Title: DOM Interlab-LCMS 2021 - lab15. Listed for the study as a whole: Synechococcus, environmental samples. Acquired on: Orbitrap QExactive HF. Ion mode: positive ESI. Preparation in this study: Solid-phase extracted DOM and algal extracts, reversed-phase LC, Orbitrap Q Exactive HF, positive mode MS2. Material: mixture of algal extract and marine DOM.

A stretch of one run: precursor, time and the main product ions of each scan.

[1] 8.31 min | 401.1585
- 173.0962 <50>
- 199.1120 <43>
- 209.0959 <47>
- 211.1120 <48>
- 215.1072 <43>
- 227.1064 <52>
- 237.0910 <45>
- 237.1275 <45>
- 239.1073 <43>
- 241.1225 <50>
- 251.1067 <63>
- 253.1222 <57>
- 255.1012 <72>
- 255.1375 <49>
- 269.1171 <80>
- 269.1539 <44>
- 279.1019 <42>
- 279.1379 <49>
- 283.0966 <69>
- 283.1327 <75>
- 297.1112 <75>
- 297.1484 <74>
- 311.1261 <64>
- 315.1208 <52>
- 325.1062 <54>
- 325.1425 <90>
- 329.1360 <54>
- 339.1593 <43>
- 343.1180 <63>
- 343.1514 <94>
- 357.1320 <71>
- 357.1689 <90>
- 371.1132 <53>
- 371.1503 <56>
- 385.1247 <82>
- 385.1634 <100>

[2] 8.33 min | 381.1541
- 139.0502 <9>
- 161.0961 <11>
- 187.1116 <9>
- 199.1119 <8>
- 218.2204 <9>
- 229.1222 <8>
- 233.1175 <9>
- 243.1019 <9>
- 251.1063 <8>
- 257.1168 <10>
- 265.0857 <8>
- 265.1223 <10>
- 275.1071 <11>
- 279.1013 <11>
- 279.1376 <13>
- 289.1220 <9>
- 293.1174 <21>
- 293.1536 <9>
- 303.1224 <9>
- 303.3382 <17>
- 307.1336 <16>
- 307.1698 <11>
- 321.1121 <13>
- 321.1501 <18>
- 335.1292 <13>
- 335.1647 <17>
- 335.2007 <9>
- 339.1225 <8>
- 349.1065 <11>
- 349.1425 <9>
- 353.1380 <13>
- 353.1750 <10>
- 363.1216 <10>
- 363.1592 <9>
- 363.1974 <12>
- 381.1519 <100>

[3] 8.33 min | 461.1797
- 109.0653 <4>
- 135.0804 <6>
- 151.0751 <4>
- 161.0960 <4>
- 183.1171 <4>
- 209.0959 <4>
- 215.1066 <4>
- 223.1123 <4>
- 227.1063 <4>
- 237.0909 <4>
- 239.1073 <5>
- 251.1068 <4>
- 253.1223 <5>
- 257.1176 <4>
- 265.1231 <5>
- 281.1166 <4>
- 295.0967 <4>
- 309.0775 <4>
- 309.1120 <4>
- 323.1279 <7>
- 337.1068 <4>
- 337.1436 <5>
- 355.1172 <4>
- 369.1331 <6>
- 383.1111 <6>
- 383.1482 <4>
- 401.1598 <5>
- 415.1382 <5>
- 415.1751 <6>
- 417.1890 <5>
- 429.1186 <4>
- 429.1584 <4>
- 429.1971 <4>
- 443.1717 <8>
- 443.2068 <6>
- 461.1794 <100>

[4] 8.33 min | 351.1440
- 159.0806 <5>
- 173.0963 <7>
- 185.0960 <8>
- 199.1116 <5>
- 205.0854 <5>
- 213.0907 <7>
- 217.0863 <9>
- 218.1518 <6>
- 227.1067 <6>
- 231.1014 <10>
- 235.1112 <6>
- 245.1172 <9>
- 249.1275 <7>
- 259.0964 <8>
- 263.1066 <10>
- 263.1419 <8>
- 273.1118 <10>
- 277.1225 <9>
- 277.1577 <7>
- 287.1274 <5>
- 291.0852 <5>
- 291.1015 <13>
- 291.1218 <12>
- 291.1379 <16>
- 303.3316 <6>
- 305.1009 <5>
- 305.1172 <6>
- 305.1374 <9>
- 305.1540 <9>
- 309.1496 <6>
- 319.1141 <6>
- 319.1335 <5>
- 323.1286 <8>
- 323.1643 <10>
- 333.1322 <9>
- 351.1419 <100>

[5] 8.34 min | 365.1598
- 173.0960 <7>
- 185.0965 <7>
- 189.0910 <8>
- 199.0758 <7>
- 203.0702 <6>
- 213.0907 <8>
- 217.0864 <9>
- 217.1226 <7>
- 227.1070 <8>
- 231.1021 <9>
- 241.1222 <7>
- 245.0818 <8>
- 245.1174 <10>
- 259.0966 <9>
- 259.1329 <8>
- 269.1173 <6>
- 273.1118 <9>
- 277.1223 <8>
- 287.0910 <6>
- 287.1276 <9>
- 291.1016 <7>
- 291.1223 <8>
- 291.1389 <9>
- 305.1012 <8>
- 305.1172 <13>
- 305.1380 <12>
- 305.1563 <12>
- 319.1168 <6>
- 319.1329 <9>
- 319.1535 <9>
- 319.1696 <8>
- 333.1332 <8>
- 337.1444 <8>
- 337.1794 <6>
- 347.1486 <13>
- 365.1557 <100>

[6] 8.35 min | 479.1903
- 133.1013 <5>
- 149.0596 <4>
- 161.0958 <4>
- 173.0957 <3>
- 175.0757 <4>
- 184.1330 <9>
- 187.0752 <4>
- 189.0919 <3>
- 193.0861 <4>
- 199.1125 <4>
- 201.0916 <4>
- 217.0867 <3>
- 223.0954 <3>
- 223.8822 <5>
- 235.1118 <4>
- 239.1065 <4>
- 255.1016 <5>
- 263.1055 <3>
- 287.1269 <4>
- 299.1262 <4>
- 303.3345 <7>
- 309.1115 <4>
- 313.1451 <4>
- 337.1053 <4>
- 341.1000 <4>
- 341.1378 <4>
- 355.1180 <3>
- 397.1638 <5>
- 401.1236 <5>
- 415.1844 <3>
- 419.1353 <4>
- 419.1729 <4>
- 435.1624 <4>
- 447.1280 <4>
- 461.1807 <6>
- 479.1887 <100>

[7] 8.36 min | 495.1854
- 65.9547 <4>
- 95.0862 <5>
- 107.0496 <4>
- 109.0652 <5>
- 119.0860 <4>
- 123.0810 <5>
- 131.0859 <4>
- 159.0810 <6>
- 173.0961 <5>
- 175.0753 <6>
- 189.0909 <4>
- 199.1117 <5>
- 201.0752 <4>
- 203.0709 <4>
- 215.1073 <5>
- 219.1015 <7>
- 220.2274 <5>
- 226.9639 <4>
- 227.1077 <5>
- 239.1067 <4>
- 241.0853 <4>
- 243.1009 <7>
- 267.1008 <5>
- 281.1175 <5>
- 303.3297 <6>
- 303.3465 <5>
- 304.0422 <4>
- 321.0754 <6>
- 329.1173 <5>
- 343.1532 <6>
- 399.1827 <5>
- 407.1490 <5>
- 433.1835 <5>
- 463.1621 <5>
- 477.1840 <7>
- 495.1840 <100>

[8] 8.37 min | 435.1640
- 111.0447 <3>
- 119.0861 <3>
- 161.0600 <3>
- 199.0756 <3>
- 201.0910 <4>
- 209.0969 <4>
- 211.1119 <4>
- 213.0914 <3>
- 219.2490 <5>
- 225.0912 <4>
- 241.0863 <3>
- 241.1220 <4>
- 251.1065 <3>
- 253.1227 <3>
- 255.1022 <4>
- 257.0812 <3>
- 269.1175 <4>
- 273.1123 <4>
- 283.0963 <3>
- 283.1328 <3>
- 287.1284 <3>
- 297.1121 <4>
- 303.3385 <7>
- 311.1278 <3>
- 315.1226 <3>
- 325.1066 <3>
- 329.1382 <4>
- 343.1167 <3>
- 357.1323 <4>
- 375.1441 <5>
- 385.1655 <3>
- 389.1604 <4>
- 391.1711 <3>
- 403.1414 <5>
- 417.1542 <5>
- 435.1632 <100>

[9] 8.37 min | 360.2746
- 81.0705 <4>
- 95.0860 <29>
- 98.0608 <4>
- 98.0969 <11>
- 99.0811 <4>
- 100.0762 <4>
- 105.0705 <3>
- 107.0860 <3>
- 112.1123 <8>
- 123.0807 <21>
- 135.1169 <4>
- 140.1070 <43>
- 155.1066 <24>
- 158.1176 <22>
- 172.1332 <100>
- 173.1173 <4>
- 174.0762 <7>
- 190.1438 <39>
- 192.0868 <7>
- 211.1119 <5>
- 286.1160 <4>
- 286.1516 <3>
- 300.1266 <4>
- 300.1590 <3>
- 303.3430 <6>
- 314.1412 <4>
- 314.1823 <3>
- 322.1566 <3>
- 324.2527 <13>
- 328.1185 <3>
- 328.1568 <4>
- 342.1375 <5>
- 342.1704 <4>
- 342.2277 <5>
- 342.2639 <20>
- 360.2725 <53>

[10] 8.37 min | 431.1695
- 223.1120 <4>
- 225.0912 <4>
- 225.1271 <4>
- 237.0910 <4>
- 239.1063 <4>
- 241.0862 <4>
- 241.1222 <4>
- 251.1068 <4>
- 255.1017 <4>
- 265.1223 <4>
- 267.1381 <4>
- 269.1169 <5>
- 279.1018 <4>
- 279.1383 <4>
- 281.1532 <4>
- 297.1121 <5>
- 297.1481 <6>
- 311.0916 <5>
- 311.1277 <6>
- 325.1066 <4>
- 325.1420 <7>
- 335.1275 <4>
- 339.1228 <5>
- 339.1595 <5>
- 343.1544 <5>
- 353.1367 <9>
- 357.1326 <4>
- 371.1123 <5>
- 371.1484 <10>
- 385.1645 <6>
- 387.1791 <4>
- 399.1453 <7>
- 413.1230 <4>
- 413.1600 <11>
- 413.1960 <8>
- 431.1689 <100>

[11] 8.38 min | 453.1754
- 119.0861 <5>
- 133.1013 <5>
- 147.0804 <5>
- 157.0659 <5>
- 157.1014 <4>
- 159.0808 <5>
- 171.0809 <6>
- 173.0963 <6>
- 179.0705 <5>
- 195.0656 <5>
- 211.1111 <6>
- 213.0913 <5>
- 215.1072 <6>
- 229.1216 <5>
- 239.1059 <6>
- 247.1111 <5>
- 251.1070 <5>
- 255.1011 <5>
- 271.0969 <5>
- 279.1385 <6>
- 297.1129 <6>
- 303.3354 <15>
- 305.1173 <9>
- 311.1283 <4>
- 319.1339 <5>
- 325.1079 <5>
- 337.1448 <4>
- 375.1593 <8>
- 393.1694 <12>
- 409.1516 <5>
- 409.1837 <5>
- 421.1450 <7>
- 421.1959 <5>
- 435.1822 <6>
- 435.2162 <8>
- 453.1736 <100>

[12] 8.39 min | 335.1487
- 159.0804 <5>
- 173.0962 <7>
- 187.0757 <6>
- 187.1119 <6>
- 189.0913 <5>
- 201.0910 <10>
- 201.1270 <5>
- 211.1116 <5>
- 215.0703 <5>
- 215.1068 <11>
- 229.0857 <7>
- 229.1224 <10>
- 231.1018 <6>
- 233.1171 <5>
- 243.1018 <9>
- 243.1383 <6>
- 247.0966 <8>
- 247.1114 <5>
- 247.1327 <6>
- 257.0809 <5>
- 257.1172 <9>
- 261.1120 <8>
- 261.1271 <7>
- 271.1321 <5>
- 275.0910 <10>
- 275.1066 <8>
- 275.1273 <14>
- 275.1429 <6>
- 289.1065 <7>
- 289.1224 <5>
- 289.1430 <10>
- 303.0838 <5>
- 303.1228 <6>
- 307.1346 <9>
- 317.1361 <11>
- 335.1476 <100>

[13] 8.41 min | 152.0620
- 70.0469 <1>
- 74.0020 <1>
- 96.0447 <2>
- 110.0602 <3>
- 124.0759 <3>
- 124.0841 <2>
- 124.1122 <2>
- 134.1043 <2>
- 137.0833 <2>
- 152.0621 <100>

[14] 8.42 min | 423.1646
- 119.0858 <3>
- 183.0809 <4>
- 199.1115 <5>
- 201.0911 <4>
- 213.0915 <3>
- 217.0861 <3>
- 221.1320 <4>
- 225.0902 <4>
- 231.1011 <4>
- 239.1065 <5>
- 243.1017 <4>
- 257.0813 <4>
- 257.1169 <4>
- 259.0952 <3>
- 267.1013 <5>
- 271.0960 <5>
- 281.1173 <3>
- 285.1119 <5>
- 289.1224 <4>
- 299.1263 <3>
- 303.1391 <4>
- 303.3266 <5>
- 303.3479 <6>
- 317.1002 <4>
- 317.1189 <3>
- 317.1544 <4>
- 331.0439 <9>
- 331.1163 <4>
- 335.1266 <5>
- 345.1317 <4>
- 359.0392 <3>
- 363.1216 <4>
- 363.1601 <5>
- 391.1359 <4>
- 395.1496 <4>
- 423.1623 <100>

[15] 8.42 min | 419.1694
- 173.0960 <3>
- 201.0911 <3>
- 211.1117 <4>
- 215.1071 <4>
- 225.0911 <4>
- 243.1014 <3>
- 243.1380 <3>
- 253.1226 <4>
- 255.1016 <4>
- 257.1173 <4>
- 267.1014 <4>
- 267.1375 <3>
- 269.1168 <3>
- 271.0968 <4>
- 281.1175 <5>
- 295.0966 <3>
- 295.1332 <4>
- 299.0910 <3>
- 299.1280 <5>
- 303.3353 <4>
- 309.1118 <3>
- 313.1070 <5>
- 313.1436 <4>
- 327.0865 <3>
- 327.1226 <4>
- 327.1590 <4>
- 341.1361 <6>
- 345.1334 <4>
- 359.1123 <4>
- 359.1466 <6>
- 373.1648 <3>
- 387.1065 <3>
- 387.1443 <5>
- 401.1572 <6>
- 401.1970 <3>
- 419.1687 <100>

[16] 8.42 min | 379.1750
- 187.1118 <10>
- 199.1119 <8>
- 201.0912 <8>
- 213.0907 <8>
- 215.1068 <9>
- 218.1979 <13>
- 231.1017 <13>
- 241.0864 <10>
- 241.1227 <9>
- 245.0812 <8>
- 245.1174 <11>
- 255.1019 <9>
- 255.1380 <8>
- 259.0965 <13>
- 259.1331 <8>
- 273.1116 <12>
- 277.1230 <8>
- 287.0911 <9>
- 287.1283 <9>
- 301.1048 <10>
- 301.1437 <10>
- 303.3418 <13>
- 305.1174 <8>
- 305.1382 <8>
- 305.1545 <8>
- 319.0971 <8>
- 319.1177 <15>
- 319.1332 <13>
- 319.1541 <9>
- 333.1689 <10>
- 333.1855 <9>
- 347.1075 <10>
- 351.1612 <10>
- 361.1277 <8>
- 361.1620 <13>
- 379.1741 <100>

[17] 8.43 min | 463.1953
- 95.0497 <4>
- 161.0962 <5>
- 179.0704 <5>
- 189.0914 <4>
- 209.0964 <4>
- 215.1072 <4>
- 217.0864 <4>
- 218.8592 <7>
- 241.1227 <4>
- 251.1061 <4>
- 253.1218 <4>
- 255.1017 <5>
- 267.1020 <5>
- 269.1173 <4>
- 283.1326 <6>
- 293.1539 <4>
- 295.1333 <4>
- 297.1121 <6>
- 303.3312 <11>
- 311.1277 <5>
- 327.1214 <4>
- 338.2554 <7>
- 339.1226 <4>
- 343.1167 <4>
- 357.1686 <4>
- 371.1490 <5>
- 385.1260 <6>
- 385.1656 <4>
- 399.1803 <4>
- 403.1399 <7>
- 403.1760 <5>
- 419.1681 <4>
- 431.1340 <8>
- 445.1486 <6>
- 445.1864 <8>
- 463.1944 <100>

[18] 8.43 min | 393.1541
- 145.1012 <3>
- 173.0961 <3>
- 193.0858 <3>
- 197.0963 <5>
- 199.1118 <5>
- 203.1069 <4>
- 211.1123 <4>
- 213.0912 <6>
- 213.1277 <4>
- 217.0860 <3>
- 218.2110 <6>
- 227.1066 <4>
- 231.1018 <4>
- 241.1226 <4>
- 245.1174 <4>
- 255.1017 <4>
- 259.0968 <4>
- 269.1535 <3>
- 273.1119 <6>
- 283.0967 <5>
- 287.1270 <4>
- 297.1125 <4>
- 301.1069 <4>
- 303.3394 <9>
- 315.1229 <5>
- 329.1373 <3>
- 333.1328 <8>
- 333.1494 <5>
- 347.1480 <4>
- 347.1854 <3>
- 361.1275 <5>
- 365.1396 <4>
- 365.1750 <3>
- 375.1437 <5>
- 375.1805 <4>
- 393.1526 <100>

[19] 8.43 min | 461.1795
- 107.0860 <3>
- 119.0859 <3>
- 151.0753 <4>
- 177.0910 <3>
- 185.0959 <4>
- 201.0910 <4>
- 215.1066 <4>
- 218.1063 <9>
- 225.0908 <4>
- 227.1069 <5>
- 241.1225 <5>
- 253.1215 <3>
- 265.1219 <4>
- 269.1180 <3>
- 281.1171 <4>
- 303.3438 <10>
- 309.1116 <4>
- 313.1422 <3>
- 323.1277 <5>
- 327.1223 <4>
- 327.1585 <3>
- 337.1434 <4>
- 355.1529 <4>
- 365.1374 <3>
- 369.1352 <4>
- 383.1497 <4>
- 401.1253 <4>
- 401.1603 <6>
- 415.1394 <4>
- 415.1747 <5>
- 417.1526 <4>
- 417.1890 <4>
- 429.1569 <7>
- 443.1704 <6>
- 443.2071 <4>
- 461.1787 <100>

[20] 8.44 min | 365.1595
- 173.0961 <7>
- 189.0911 <7>
- 199.0754 <8>
- 199.1119 <8>
- 201.0913 <7>
- 213.0910 <7>
- 215.1068 <7>
- 217.0862 <7>
- 218.0789 <8>
- 231.1017 <8>
- 245.1175 <8>
- 255.1025 <7>
- 259.0975 <8>
- 259.1334 <12>
- 263.1070 <7>
- 273.1122 <9>
- 277.1220 <10>
- 287.0912 <7>
- 287.1280 <10>
- 291.1224 <9>
- 291.1387 <10>
- 303.3435 <8>
- 305.1012 <7>
- 305.1178 <15>
- 305.1383 <12>
- 305.1561 <10>
- 319.1335 <7>
- 319.1541 <12>
- 319.1698 <9>
- 323.1283 <6>
- 333.1331 <7>
- 337.1448 <8>
- 337.1809 <9>
- 347.1486 <8>
- 347.1655 <8>
- 365.1562 <100>

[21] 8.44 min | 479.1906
- 109.0652 <4>
- 119.0856 <4>
- 133.0650 <5>
- 137.0602 <4>
- 153.0549 <4>
- 159.0808 <7>
- 161.0963 <4>
- 163.0750 <4>
- 173.0957 <4>
- 177.0911 <4>
- 185.0965 <4>
- 203.0692 <4>
- 207.1017 <4>
- 213.1272 <4>
- 217.0854 <5>
- 219.1023 <4>
- 227.1068 <5>
- 239.1070 <5>
- 243.1012 <5>
- 253.0855 <5>
- 253.1226 <4>
- 255.1021 <4>
- 267.1015 <4>
- 285.1123 <6>
- 295.0963 <5>
- 303.3264 <6>
- 303.3471 <9>
- 341.1382 <5>
- 349.1432 <4>
- 401.1605 <4>
- 435.1645 <4>
- 447.1280 <8>
- 447.1656 <8>
- 461.1809 <4>
- 461.2314 <5>
- 479.1894 <100>

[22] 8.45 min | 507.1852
- 109.0655 <4>
- 123.0805 <3>
- 135.0807 <3>
- 145.9353 <3>
- 159.0810 <3>
- 161.0964 <4>
- 169.1017 <3>
- 179.1070 <4>
- 189.0908 <3>
- 209.0974 <3>
- 213.0910 <4>
- 215.0711 <4>
- 217.0855 <3>
- 219.1020 <4>
- 224.7827 <3>
- 229.1225 <4>
- 235.1494 <3>
- 243.1021 <4>
- 267.1372 <3>
- 295.0974 <3>
- 297.0772 <3>
- 303.1214 <3>
- 303.3342 <5>
- 309.1112 <3>
- 323.1279 <4>
- 357.1318 <3>
- 357.1697 <4>
- 401.1243 <3>
- 440.1531 <3>
- 447.1692 <4>
- 461.1860 <4>
- 471.2027 <3>
- 475.1620 <7>
- 475.2052 <6>
- 489.1791 <5>
- 507.1841 <100>

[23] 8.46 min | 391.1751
- 163.0754 <5>
- 175.0756 <5>
- 197.0962 <5>
- 215.1069 <5>
- 225.0906 <5>
- 225.1273 <6>
- 227.1064 <5>
- 229.0863 <7>
- 239.1065 <6>
- 241.1220 <7>
- 243.1015 <6>
- 253.0860 <5>
- 253.1222 <5>
- 257.0809 <6>
- 257.1173 <5>
- 267.1016 <5>
- 271.0962 <10>
- 271.1327 <6>
- 285.1113 <9>
- 285.1479 <7>
- 299.1263 <7>
- 303.1221 <5>
- 303.3454 <6>
- 313.1064 <7>
- 313.1430 <6>
- 317.1381 <6>
- 331.1159 <12>
- 331.1501 <9>
- 345.1302 <9>
- 345.1674 <9>
- 355.1538 <5>
- 359.1097 <8>
- 359.1491 <8>
- 373.1240 <7>
- 373.1613 <8>
- 391.1739 <100>

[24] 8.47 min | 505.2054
- 109.0651 <3>
- 115.0394 <3>
- 135.0803 <4>
- 163.0751 <4>
- 163.1124 <4>
- 173.0965 <4>
- 175.0752 <4>
- 177.0908 <4>
- 185.0965 <3>
- 199.1118 <5>
- 207.1377 <4>
- 213.0918 <4>
- 245.1167 <4>
- 251.1433 <4>
- 255.1009 <3>
- 279.1009 <3>
- 285.1129 <3>
- 303.3271 <4>
- 303.3444 <5>
- 307.1314 <5>
- 311.1273 <6>
- 335.1276 <3>
- 399.1462 <4>
- 427.1724 <4>
- 441.1956 <4>
- 443.2033 <5>
- 445.1488 <6>
- 445.1871 <4>
- 459.1621 <4>
- 461.1782 <4>
- 461.2147 <4>
- 473.1456 <6>
- 473.1820 <6>
- 487.1603 <4>
- 487.1975 <7>
- 505.2050 <100>

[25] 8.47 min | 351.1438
- 177.0912 <6>
- 185.0965 <8>
- 189.0909 <7>
- 199.0753 <5>
- 203.1067 <5>
- 213.0916 <8>
- 217.0864 <6>
- 217.1224 <5>
- 227.1067 <6>
- 231.1016 <10>
- 235.1116 <7>
- 241.0855 <6>
- 245.0806 <6>
- 245.1172 <10>
- 249.1275 <7>
- 259.0963 <8>
- 263.1067 <8>
- 263.1415 <7>
- 273.1120 <10>
- 277.1223 <9>
- 277.1585 <8>
- 287.1273 <6>
- 291.1017 <12>
- 291.1221 <15>
- 291.1381 <18>
- 303.3434 <7>
- 305.1168 <7>
- 305.1378 <9>
- 305.1561 <8>
- 319.1323 <6>
- 323.1286 <7>
- 323.1638 <9>
- 333.1322 <6>
- 333.1487 <7>
- 333.1871 <6>
- 351.1418 <100>

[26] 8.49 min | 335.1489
- 159.0806 <6>
- 173.0963 <6>
- 187.0754 <5>
- 187.1116 <8>
- 189.0915 <5>
- 197.0960 <5>
- 201.0910 <8>
- 201.1274 <6>
- 211.1118 <5>
- 215.0705 <6>
- 215.1069 <9>
- 219.1019 <6>
- 225.0910 <5>
- 229.0862 <9>
- 229.1223 <11>
- 233.1174 <6>
- 243.1019 <8>
- 243.1381 <5>
- 247.0966 <7>
- 247.1118 <6>
- 247.1326 <6>
- 257.0808 <7>
- 257.1174 <10>
- 261.1120 <8>
- 261.1275 <5>
- 275.0912 <12>
- 275.1067 <8>
- 275.1275 <15>
- 275.1430 <7>
- 289.1066 <6>
- 289.1226 <7>
- 289.1433 <11>
- 303.1228 <8>
- 307.1354 <7>
- 317.1350 <11>
- 335.1479 <100>

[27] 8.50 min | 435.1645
- 109.0652 <3>
- 135.0804 <2>
- 149.0598 <3>
- 149.0959 <3>
- 153.0546 <3>
- 177.0910 <3>
- 197.1329 <3>
- 203.1067 <3>
- 217.0860 <3>
- 227.1064 <3>
- 239.1065 <2>
- 241.0861 <3>
- 251.1065 <3>
- 253.1220 <3>
- 255.1012 <3>
- 265.1220 <3>
- 269.0805 <3>
- 269.1166 <3>
- 273.1123 <3>
- 283.1317 <2>
- 287.1276 <3>
- 303.3350 <8>
- 311.1280 <3>
- 325.1073 <3>
- 329.1381 <4>
- 339.1221 <3>
- 343.1175 <4>
- 343.1525 <2>
- 357.1336 <5>
- 357.1695 <3>
- 375.1433 <5>
- 389.1572 <4>
- 403.1375 <6>
- 417.1528 <6>
- 417.1873 <3>
- 435.1624 <100>

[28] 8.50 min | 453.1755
- 119.0860 <7>
- 133.0647 <5>
- 137.0598 <5>
- 145.1012 <7>
- 151.0755 <6>
- 161.0963 <6>
- 163.0751 <8>
- 185.0960 <6>
- 189.0909 <8>
- 191.0695 <5>
- 197.0964 <8>
- 199.0753 <6>
- 199.1120 <7>
- 201.0905 <9>
- 203.1062 <5>
- 213.0911 <6>
- 229.0856 <7>
- 233.0814 <6>
- 239.1059 <5>
- 269.1168 <7>
- 277.1219 <8>
- 283.1325 <6>
- 287.1436 <6>
- 289.1209 <5>
- 303.3286 <7>
- 303.3481 <7>
- 305.1180 <5>
- 311.1275 <6>
- 319.1330 <5>
- 319.1692 <6>
- 333.1128 <6>
- 351.1600 <6>
- 407.1835 <11>
- 407.2209 <7>
- 435.2188 <6>
- 453.1735 <100>

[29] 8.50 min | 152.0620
- 51.9109 <1>
- 91.9819 <1>
- 96.0449 <4>
- 106.0737 <1>
- 107.0859 <2>
- 110.0603 <2>
- 110.0683 <2>
- 123.0804 <1>
- 124.0760 <2>
- 124.0838 <2>
- 124.1121 <2>
- 134.0685 <1>
- 134.1048 <2>
- 137.0835 <2>
- 152.0621 <100>

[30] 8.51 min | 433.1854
- 109.0651 <4>
- 161.0962 <4>
- 189.0910 <4>
- 197.0963 <4>
- 239.1065 <4>
- 241.1219 <4>
- 243.1009 <4>
- 253.0863 <5>
- 253.1221 <5>
- 255.1019 <4>
- 257.1176 <4>
- 267.1370 <4>
- 269.1170 <5>
- 281.1532 <4>
- 285.1120 <4>
- 295.0968 <4>
- 299.1273 <5>
- 309.1123 <4>
- 309.1479 <5>
- 313.1073 <5>
- 313.1431 <4>
- 323.1274 <5>
- 327.1223 <4>
- 337.1429 <4>
- 341.1002 <5>
- 355.1178 <4>
- 355.1524 <8>
- 373.1251 <7>
- 373.1624 <7>
- 387.1437 <6>
- 387.1795 <5>
- 401.1258 <4>
- 401.1617 <8>
- 415.1397 <5>
- 415.1750 <11>
- 433.1840 <100>

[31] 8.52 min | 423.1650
- 107.0861 <4>
- 109.0654 <4>
- 131.0858 <5>
- 159.0805 <4>
- 163.0758 <4>
- 165.0914 <4>
- 173.0961 <4>
- 187.1121 <4>
- 189.0907 <4>
- 197.0964 <4>
- 211.1121 <4>
- 213.0908 <4>
- 215.1067 <4>
- 217.0865 <4>
- 218.1845 <10>
- 229.0864 <5>
- 239.1065 <4>
- 243.0654 <4>
- 243.1019 <5>
- 253.1229 <4>
- 257.0810 <4>
- 267.1023 <4>
- 285.1116 <4>
- 299.0915 <4>
- 303.1220 <4>
- 303.3418 <10>
- 313.1071 <4>
- 317.1017 <5>
- 321.1493 <5>
- 335.1277 <4>
- 345.1328 <4>
- 349.1436 <4>
- 363.1227 <4>
- 363.1605 <6>
- 391.1395 <5>
- 423.1631 <100>

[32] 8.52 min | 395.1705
- 135.0808 <13>
- 159.0804 <12>
- 173.0965 <14>
- 177.0916 <12>
- 185.0968 <12>
- 189.0915 <13>
- 205.0866 <12>
- 215.0707 <12>
- 225.0911 <14>
- 229.0864 <15>
- 239.1067 <15>
- 243.1020 <12>
- 247.1124 <14>
- 265.1223 <12>
- 275.1074 <16>
- 275.1276 <14>
- 275.1434 <15>
- 277.1227 <13>
- 279.1379 <14>
- 289.1219 <18>
- 291.1214 <14>
- 293.1186 <13>
- 303.3310 <25>
- 307.1332 <25>
- 307.1695 <12>
- 321.1506 <12>
- 335.1114 <19>
- 335.1281 <17>
- 335.1654 <27>
- 349.1443 <13>
- 349.1811 <15>
- 363.1566 <24>
- 363.2643 <19>
- 367.1544 <20>
- 377.1765 <15>
- 395.1683 <100>

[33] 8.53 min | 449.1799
- 107.0859 <3>
- 121.1017 <2>
- 161.0959 <3>
- 163.0756 <2>
- 171.0807 <3>
- 177.0908 <3>
- 179.0704 <3>
- 185.0961 <3>
- 189.0912 <3>
- 203.1075 <2>
- 205.0865 <2>
- 211.1122 <2>
- 223.1117 <3>
- 227.1065 <3>
- 231.1015 <3>
- 239.1074 <3>
- 241.0867 <2>
- 241.1224 <2>
- 255.1013 <4>
- 255.1379 <4>
- 267.1377 <3>
- 269.1172 <4>
- 283.1337 <4>
- 297.1120 <3>
- 303.3344 <4>
- 353.1387 <3>
- 357.1318 <3>
- 357.1687 <3>
- 371.1129 <3>
- 371.1479 <3>
- 389.1230 <2>
- 389.1593 <5>
- 405.1890 <2>
- 417.1535 <3>
- 431.1701 <4>
- 449.1786 <100>

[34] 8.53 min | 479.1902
- 95.0496 <4>
- 97.0653 <3>
- 109.0652 <3>
- 109.1019 <4>
- 116.8894 <3>
- 149.0592 <3>
- 173.0964 <4>
- 179.8860 <3>
- 205.0864 <3>
- 215.1071 <4>
- 218.1968 <10>
- 225.0754 <3>
- 225.0906 <3>
- 243.1017 <4>
- 245.1183 <3>
- 250.1969 <3>
- 253.1233 <5>
- 254.8344 <3>
- 261.8298 <3>
- 271.0971 <3>
- 285.1125 <3>
- 299.1092 <3>
- 303.3268 <6>
- 303.3481 <10>
- 321.1106 <3>
- 335.6697 <3>
- 387.1443 <4>
- 401.1237 <4>
- 405.1563 <3>
- 435.1985 <4>
- 447.1267 <3>
- 447.1725 <3>
- 450.6962 <4>
- 461.1775 <4>
- 479.1892 <100>

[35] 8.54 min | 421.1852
- 151.0754 <6>
- 159.0804 <6>
- 171.1170 <5>
- 185.0963 <7>
- 189.0911 <5>
- 201.0914 <6>
- 213.0909 <6>
- 213.1274 <6>
- 215.1067 <7>
- 219.1968 <7>
- 223.1122 <6>
- 225.0907 <6>
- 241.0859 <8>
- 241.1217 <7>
- 243.1020 <5>
- 253.1219 <5>
- 255.1016 <6>
- 283.0972 <6>
- 283.1334 <5>
- 297.1126 <5>
- 297.1488 <6>
- 301.1076 <5>
- 303.3303 <9>
- 311.1276 <6>
- 315.1216 <6>
- 329.1017 <9>
- 343.1170 <9>
- 361.1272 <9>
- 361.1654 <6>
- 375.1429 <6>
- 377.1576 <6>
- 389.1231 <7>
- 389.1650 <5>
- 403.1395 <7>
- 403.1755 <8>
- 421.1845 <100>

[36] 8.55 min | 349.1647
- 173.0959 <7>
- 185.0963 <6>
- 187.1118 <8>
- 197.0961 <7>
- 199.1117 <7>
- 201.0912 <9>
- 211.1119 <6>
- 215.0705 <6>
- 215.1068 <11>
- 229.0860 <13>
- 229.1220 <11>
- 231.1020 <6>
- 239.1070 <6>
- 243.1012 <9>
- 243.1380 <10>
- 245.1175 <7>
- 247.0967 <7>
- 257.0808 <7>
- 257.1168 <11>
- 261.1121 <7>
- 271.0969 <11>
- 271.1331 <9>
- 275.1278 <7>
- 289.1069 <16>
- 289.1227 <8>
- 289.1434 <12>
- 289.1589 <6>
- 303.1226 <11>
- 303.1593 <9>
- 303.3408 <7>
- 317.1002 <10>
- 317.1386 <6>
- 321.1492 <7>
- 331.1144 <9>
- 331.1512 <12>
- 349.1614 <100>

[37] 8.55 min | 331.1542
- 171.1169 <4>
- 173.0961 <6>
- 183.1168 <5>
- 185.0961 <5>
- 187.1119 <5>
- 197.0963 <8>
- 199.1117 <5>
- 201.0910 <6>
- 211.0754 <6>
- 211.1119 <9>
- 215.1069 <7>
- 225.0911 <7>
- 225.1273 <8>
- 227.1065 <5>
- 229.0863 <6>
- 229.1223 <7>
- 239.1068 <7>
- 243.1017 <10>
- 243.1381 <9>
- 253.0859 <5>
- 253.1222 <9>
- 257.0810 <7>
- 257.1173 <10>
- 257.1535 <6>
- 271.0965 <15>
- 271.1328 <19>
- 271.1692 <5>
- 285.1119 <8>
- 285.1483 <12>
- 299.0900 <6>
- 299.1252 <7>
- 303.1215 <5>
- 313.1068 <6>
- 313.1427 <11>
- 313.1779 <5>
- 331.1524 <100>

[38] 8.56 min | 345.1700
- 197.0959 <8>
- 199.1116 <5>
- 211.1117 <10>
- 213.1272 <5>
- 215.1069 <6>
- 225.0909 <9>
- 225.1276 <10>
- 227.1065 <5>
- 229.0861 <6>
- 229.1225 <7>
- 239.1066 <11>
- 239.1432 <8>
- 241.1225 <6>
- 243.1015 <8>
- 243.1381 <7>
- 253.0861 <7>
- 253.1222 <9>
- 257.0810 <6>
- 257.1174 <12>
- 257.1533 <6>
- 267.1014 <9>
- 267.1381 <9>
- 271.0951 <9>
- 271.1325 <12>
- 281.1532 <5>
- 285.0752 <8>
- 285.1115 <18>
- 285.1481 <17>
- 299.1269 <12>
- 299.1638 <12>
- 313.1047 <8>
- 313.1411 <8>
- 317.1355 <6>
- 327.1218 <9>
- 327.1584 <17>
- 345.1679 <100>

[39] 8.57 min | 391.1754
- 173.0965 <5>
- 185.0959 <5>
- 211.1118 <6>
- 213.0911 <5>
- 215.1067 <6>
- 225.0908 <5>
- 227.1072 <6>
- 243.1024 <8>
- 243.1381 <5>
- 253.0857 <5>
- 253.1224 <5>
- 257.0805 <6>
- 257.1175 <7>
- 267.1016 <5>
- 271.0962 <9>
- 271.1321 <8>
- 285.1120 <9>
- 285.1481 <6>
- 299.0912 <5>
- 299.1277 <6>
- 303.1224 <6>
- 313.1053 <7>
- 313.1417 <7>
- 317.1384 <5>
- 327.1584 <5>
- 331.0928 <7>
- 331.1175 <10>
- 331.1508 <11>
- 345.1323 <5>
- 345.1674 <7>
- 359.0871 <6>
- 359.1120 <8>
- 359.1461 <6>
- 373.1250 <8>
- 373.1628 <7>
- 391.1740 <100>

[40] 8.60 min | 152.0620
- 51.9499 <1>
- 68.9982 <1>
- 76.9895 <1>
- 81.0706 <2>
- 83.8975 <1>
- 96.0450 <2>
- 106.0737 <3>
- 109.0652 <4>
- 110.0602 <2>
- 110.0685 <3>
- 116.9988 <1>
- 123.8593 <1>
- 124.0760 <3>
- 124.0841 <4>
- 137.0599 <2>
- 152.0622 <100>
